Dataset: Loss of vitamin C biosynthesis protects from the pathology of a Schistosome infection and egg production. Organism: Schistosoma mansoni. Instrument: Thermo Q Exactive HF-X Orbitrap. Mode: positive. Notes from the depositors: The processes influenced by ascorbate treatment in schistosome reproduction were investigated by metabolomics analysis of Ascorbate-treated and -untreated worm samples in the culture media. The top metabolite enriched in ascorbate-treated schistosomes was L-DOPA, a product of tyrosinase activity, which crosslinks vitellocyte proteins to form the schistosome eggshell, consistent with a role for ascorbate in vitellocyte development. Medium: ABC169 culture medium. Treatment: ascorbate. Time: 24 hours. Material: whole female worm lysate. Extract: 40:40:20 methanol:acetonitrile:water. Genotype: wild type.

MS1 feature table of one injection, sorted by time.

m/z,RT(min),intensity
148.096,14.21,5.9e4
562.341,14.21,5.8e4
186.029,14.21,4.8e4
300.470,14.21,4.6e4
194.102,14.21,4.5e4
72.081,14.21,4.5e4
547.402,14.21,3.6e4
182.081,14.23,6.2e4
167.081,14.23,5.6e4
82.065,14.23,5.6e4
151.096,14.23,5.1e4
317.988,14.23,4.8e4
145.097,14.25,6.1e4
148.039,14.25,5.1e4
315.969,14.25,4.4e4
276.961,14.25,4.4e4
536.859,14.25,3.7e4
698.252,14.25,3.3e4
143.039,14.27,1.1e5
164.091,14.27,6.9e4
214.098,14.27,6.7e4
87.044,14.27,6.7e4
159.076,14.27,6.1e4
356.069,14.27,4.3e4
146.081,14.29,3.9e5
275.977,14.29,2.1e5
187.037,14.29,2.0e5
111.044,14.29,1.1e5
141.065,14.29,5.7e4
284.221,14.29,5.2e4
156.040,14.29,4.6e4
185.987,14.29,3.6e4
153.064,14.29,3.5e4
374.902,14.31,2.2e5
351.936,14.31,1.7e5
194.081,14.31,6.7e4
105.070,14.31,5.7e4
82.052,14.31,5.1e4
352.921,14.31,3.4e4
216.123,14.31,2.8e4
431.084,14.33,1.1e5
204.995,14.33,5.7e4
161.050,14.33,4.8e4
387.149,14.33,4.6e4
106.050,14.35,1.3e5
212.102,14.35,1.0e5
303.213,14.35,8.1e4
72.044,14.35,6.9e4
143.081,14.35,5.9e4
300.201,14.35,4.7e4
70.066,14.35,4.4e4
370.981,14.35,4.4e4
180.044,14.35,3.3e4
162.034,14.37,5.9e5
227.060,14.37,5.2e5
240.011,14.37,2.2e5
307.017,14.37,8.7e4
334.960,14.37,7.9e4
121.065,14.37,6.1e4
204.086,14.37,3.9e4
190.071,14.37,3.6e4
150.026,14.37,3.4e4
225.042,14.39,1.3e5
311.944,14.39,9.6e4
199.039,14.39,6.2e4
222.054,14.39,5.3e4
352.970,14.39,5.2e4
83.049,14.39,4.8e4
433.330,14.39,4.3e4
347.334,14.39,4.3e4
173.092,14.39,4.1e4
554.815,14.39,3.8e4
212.097,14.41,1.7e5
118.088,14.41,1.6e5
145.008,14.41,7.7e4
155.154,14.41,5.0e4
128.107,14.41,4.6e4
108.044,14.41,4.2e4
171.076,14.41,3.9e4
420.317,14.41,3.4e4
358.960,14.41,3.3e4
174.112,14.41,3.2e4
462.145,14.43,1.3e6
223.063,14.43,3.3e5
391.910,14.43,8.1e4
212.153,14.43,6.3e4
186.029,14.43,5.4e4
132.076,14.43,5.2e4
80.948,14.43,4.7e4
137.046,14.43,3.1e4
126.066,14.43,3.1e4
222.000,14.45,7.8e5
264.011,14.45,2.1e5
367.911,14.45,8.4e4
185.092,14.45,7.2e4
118.089,14.45,6.2e4
139.050,14.45,6.0e4
220.966,14.45,5.6e4
157.097,14.45,5.5e4
299.061,14.45,5.4e4
140.107,14.45,5.2e4
190.107,14.45,5.1e4
75.100,14.45,5.1e4
93.045,14.45,4.5e4
503.375,14.45,4.4e4
77.815,14.45,2.9e4
204.044,14.47,1.1e6
157.169,14.47,1.8e5
118.089,14.47,1.2e5
112.050,14.47,1.0e5
193.002,14.47,7.5e4
137.065,14.47,6.8e4
344.227,14.47,6.0e4
213.094,14.47,3.8e4
322.910,14.47,3.5e4
212.101,14.49,1.3e5
225.402,14.88,3.0e3
77.873,15.22,1.4e3
77.839,15.27,1.1e3
77.806,15.29,1.1e3
77.874,15.54,1.1e3
300.470,15.81,1.9e3
77.806,15.92,1.1e3
77.818,16.10,1.2e3
225.402,16.14,3.5e3
77.863,16.30,1.3e3
300.471,16.48,1.6e3
77.874,16.50,1.4e3
77.806,16.50,1.1e3
77.817,16.57,1.6e3
225.397,16.66,2.9e3
225.400,16.73,4.0e3
77.806,17.06,1.1e3
300.470,17.15,1.9e3
77.862,17.20,1.3e3
77.839,17.42,8.1e2
225.399,17.47,4.0e3
300.472,17.47,1.5e3
77.862,17.58,1.2e3
225.400,17.89,4.2e3
300.471,17.94,2.0e3
77.873,18.12,1.3e3
77.862,18.19,1.2e3
77.805,18.39,1.4e3
300.471,18.41,1.8e3
77.817,18.55,1.6e3
225.401,18.73,4.0e3
100.346,18.86,1.1e3
77.805,19.04,1.2e3
225.400,19.06,3.8e3
77.806,19.33,1.1e3
80.329,19.38,9.7e2
89.503,19.44,1.1e3
77.839,19.44,1.1e3
225.401,19.47,4.3e3
225.399,19.78,2.8e3
77.838,19.98,1.2e3
225.402,20.03,3.4e3
77.860,20.07,1.3e3
225.400,20.23,4.0e3
77.804,20.25,1.1e3
77.838,20.34,1.1e3
77.873,20.37,1.2e3
77.861,20.55,1.2e3
77.804,20.59,1.4e3
225.400,20.61,3.9e3
72.496,20.79,8.8e2
77.804,20.93,9.2e2
80.328,20.97,1.1e3
300.470,21.08,1.9e3
77.871,21.20,1.2e3
225.401,21.31,4.1e3
77.860,21.49,1.5e3
77.815,21.51,1.4e3
77.838,21.60,9.4e2
300.471,21.71,1.9e3
77.816,21.74,1.5e3
77.804,21.78,1.2e3
300.471,21.98,1.8e3
225.399,22.05,3.6e3
77.862,22.10,1.3e3
77.838,22.32,1.1e3
77.805,22.39,9.5e2
77.872,22.45,1.5e3
77.860,22.79,1.4e3
225.401,22.81,3.8e3
77.815,23.02,1.5e3
300.469,23.11,1.8e3
225.399,23.47,4.1e3
77.871,23.71,1.1e3
100.344,23.78,9.3e2
77.871,23.83,1.0e3
77.803,24.03,1.3e3
300.472,24.07,1.6e3
77.860,24.12,1.2e3
124.087,24.52,2.8e3
225.399,24.57,4.5e3
77.837,24.61,9.9e2
77.814,24.66,1.6e3
300.471,24.68,2.0e3
77.871,24.93,1.2e3
77.860,25.17,1.1e3
77.803,25.24,8.4e2
225.399,25.40,4.2e3
77.803,25.42,1.1e3
300.470,25.44,1.7e3
77.871,25.56,1.3e3
77.837,25.56,9.0e2
77.815,25.60,1.6e3
225.399,25.64,3.9e3
80.329,25.80,9.1e2
225.399,26.14,3.6e3
77.836,26.41,1.1e3
